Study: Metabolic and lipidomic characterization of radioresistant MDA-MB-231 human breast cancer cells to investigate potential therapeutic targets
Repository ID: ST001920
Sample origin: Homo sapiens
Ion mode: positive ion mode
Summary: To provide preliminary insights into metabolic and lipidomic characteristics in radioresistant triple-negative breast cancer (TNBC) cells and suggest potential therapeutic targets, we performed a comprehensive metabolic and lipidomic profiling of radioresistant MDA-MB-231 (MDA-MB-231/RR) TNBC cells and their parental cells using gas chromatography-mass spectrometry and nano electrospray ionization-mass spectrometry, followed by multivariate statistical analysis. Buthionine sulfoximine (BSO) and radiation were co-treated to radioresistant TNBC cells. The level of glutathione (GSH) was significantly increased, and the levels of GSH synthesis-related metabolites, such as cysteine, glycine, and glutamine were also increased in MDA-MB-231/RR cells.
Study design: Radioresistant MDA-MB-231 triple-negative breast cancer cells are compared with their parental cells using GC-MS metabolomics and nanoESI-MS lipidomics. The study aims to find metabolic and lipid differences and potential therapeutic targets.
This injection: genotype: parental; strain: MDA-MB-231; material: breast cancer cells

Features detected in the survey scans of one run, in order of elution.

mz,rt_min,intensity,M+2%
718.5,1.66,3.0e4,-
985.3,1.66,2.7e4,-
626.7,1.66,2.5e4,-
1037.1,1.66,2.4e4,-
825.5,1.66,1.9e4,-
561.1,1.66,1.8e4,-
623.0,1.66,1.7e4,-
772.7,1.66,2.2e4,-
806.6,1.66,2.1e4,-
816.0,1.66,2.0e4,-
825.4,1.66,1.9e4,-
801.7,1.67,3.5e4,-
762.3,1.67,3.2e4,-
817.7,1.67,2.9e4,-
805.3,1.67,2.5e4,-
834.2,1.67,2.1e4,-
629.2,1.67,2.0e4,-
670.9,1.67,1.9e4,-
776.9,1.67,1.9e4,-
611.0,1.67,3.6e4,-
733.2,1.67,3.6e4,-
782.6,1.67,3.3e4,-
817.1,1.67,3.1e4,-
704.4,1.67,2.6e4,-
750.4,1.67,2.0e4,-
591.2,1.67,1.9e4,-
1054.5,1.67,1.8e4,-
641.3,1.67,1.8e4,-
748.4,1.67,1.8e4,-
720.8,1.67,2.6e4,-
833.4,1.67,2.3e4,-
613.0,1.67,2.1e4,-
810.4,1.67,2.0e4,-
776.3,1.67,2.0e4,-
826.5,1.67,1.8e4,-
1009.3,1.67,3.2e4,-
1036.6,1.67,3.2e4,-
805.5,1.67,2.3e4,-
754.5,1.67,1.8e4,-
1112.5,1.67,1.8e4,-
896.7,1.67,2.6e4,-
795.7,1.67,2.1e4,-
532.4,1.67,2.1e4,-
1034.0,1.67,2.1e4,-
807.5,1.67,2.0e4,-
1039.9,1.67,1.9e4,-
579.2,1.68,3.2e4,-
577.9,1.68,2.8e4,-
835.0,1.68,2.5e4,-
797.2,1.68,2.4e4,-
735.5,1.68,2.0e4,-
747.6,1.68,2.0e4,-
535.1,1.68,1.9e4,-
774.4,1.68,1.7e4,-
821.2,1.68,2.6e4,-
706.4,1.68,2.2e4,-
721.4,1.68,2.0e4,-
780.6,1.68,2.0e4,-
564.6,1.68,1.9e4,-
504.6,1.68,1.8e4,-
591.2,1.68,1.8e4,-
610.0,1.68,2.8e4,-
799.8,1.68,2.4e4,-
811.6,1.68,2.4e4,-
811.8,1.68,2.2e4,-
595.7,1.68,2.2e4,-
824.9,1.68,1.9e4,-
685.2,1.68,1.9e4,-
1033.2,1.68,1.8e4,-
597.0,1.68,1.7e4,-
1057.9,1.68,1.7e4,-
818.2,1.68,3.6e4,-
595.2,1.68,3.3e4,-
795.8,1.68,2.5e4,-
783.0,1.68,2.4e4,-
686.7,1.68,2.3e4,-
593.5,1.68,2.1e4,-
832.3,1.69,2.4e4,-
744.4,1.69,2.1e4,-
735.6,1.69,2.0e4,-
816.1,1.69,1.9e4,-
631.9,1.69,1.8e4,-
532.1,1.69,3.2e4,-
733.7,1.69,2.9e4,-
622.7,1.69,2.0e4,-
613.9,1.69,1.8e4,-
1008.5,1.69,1.7e4,-
608.8,1.69,3.0e4,-
706.6,1.69,2.5e4,-
626.9,1.69,2.3e4,-
703.1,1.69,2.1e4,-
797.6,1.69,2.1e4,-
1037.8,1.69,2.0e4,-
685.6,1.69,1.8e4,-
533.1,1.69,1.8e4,-
580.3,1.69,1.7e4,-
564.2,1.69,2.8e4,-
1035.4,1.69,2.5e4,-
815.2,1.69,2.5e4,-
768.5,1.69,2.4e4,-
835.7,1.69,2.1e4,-
600.6,1.69,1.8e4,-
1072.3,1.69,1.7e4,-
1010.0,1.69,3.1e4,-
611.3,1.69,2.5e4,-
822.7,1.69,2.3e4,-
822.8,1.69,2.2e4,-
565.0,1.69,1.9e4,-
537.1,1.69,1.9e4,-
790.9,1.69,1.8e4,-
1059.6,1.69,1.7e4,-
746.7,1.70,3.5e4,-
758.0,1.70,2.7e4,-
798.4,1.70,2.1e4,-
686.4,1.70,1.8e4,-
586.3,1.70,1.8e4,-
593.2,1.70,2.9e4,-
808.6,1.70,2.5e4,-
614.9,1.70,2.1e4,-
1168.3,1.70,2.1e4,-
1034.3,1.70,1.9e4,-
762.5,1.70,3.5e4,-
1034.6,1.70,2.0e4,-
593.5,1.70,1.9e4,-
790.0,1.70,2.9e4,-
814.6,1.70,2.2e4,-
1071.3,1.70,1.9e4,-
944.7,1.70,1.9e4,-
684.2,1.70,2.8e4,-
596.0,1.70,2.4e4,-
748.5,1.70,2.1e4,-
730.6,1.70,1.9e4,-
579.9,1.70,1.8e4,-
687.5,1.70,1.8e4,-
677.1,1.70,1.8e4,-
796.6,1.71,2.7e4,-
831.8,1.71,2.6e4,-
758.1,1.71,2.5e4,-
1037.0,1.71,2.1e4,-
627.1,1.71,2.0e4,-
575.4,1.71,1.8e4,-
734.5,1.71,3.6e4,-
1014.2,1.71,2.9e4,-
794.5,1.71,2.6e4,-
747.5,1.71,2.2e4,-
843.1,1.71,1.8e4,-
800.3,1.71,3.6e4,-
822.2,1.71,3.0e4,-
986.5,1.71,2.1e4,-
744.6,1.71,2.0e4,-
797.9,1.71,1.8e4,-
610.4,1.71,3.1e4,-
585.2,1.71,2.8e4,-
585.2,1.71,2.5e4,-
1036.5,1.71,2.4e4,-
774.8,1.71,2.1e4,-
766.3,1.71,2.0e4,-
583.0,1.71,2.0e4,-
772.6,1.71,1.8e4,-
832.3,1.71,2.3e4,-
775.9,1.71,2.1e4,-
641.3,1.71,2.0e4,-
575.9,1.71,2.0e4,-
1169.0,1.71,1.8e4,-
792.5,1.72,2.4e4,-
825.8,1.72,1.9e4,-
778.4,1.72,1.9e4,-
1070.7,1.72,1.9e4,-
703.5,1.72,2.7e4,-
685.8,1.72,2.3e4,-
782.9,1.72,2.1e4,-
733.0,1.72,2.5e4,-
774.7,1.72,2.4e4,-
612.1,1.72,2.1e4,-
592.6,1.72,2.0e4,-
805.3,1.72,2.3e4,-
799.0,1.72,2.3e4,-
721.2,1.72,1.9e4,-
615.2,1.72,1.8e4,-
600.9,1.72,1.7e4,-
895.1,1.72,2.6e4,-
776.5,1.72,2.1e4,-
1037.2,1.72,2.0e4,-
835.2,1.72,1.9e4,-
782.2,1.72,1.9e4,-
719.5,1.72,1.9e4,-
763.1,1.72,1.8e4,-
823.9,1.72,1.8e4,-
758.2,1.73,3.3e4,-
785.1,1.73,3.0e4,-
816.8,1.73,3.0e4,-
895.9,1.73,2.6e4,-
595.4,1.73,2.6e4,-
1015.6,1.73,2.5e4,-
775.3,1.73,2.5e4,-
783.9,1.73,2.2e4,-
686.1,1.73,2.2e4,-
785.5,1.73,3.4e4,-
1072.1,1.73,2.7e4,-
612.9,1.73,2.3e4,-
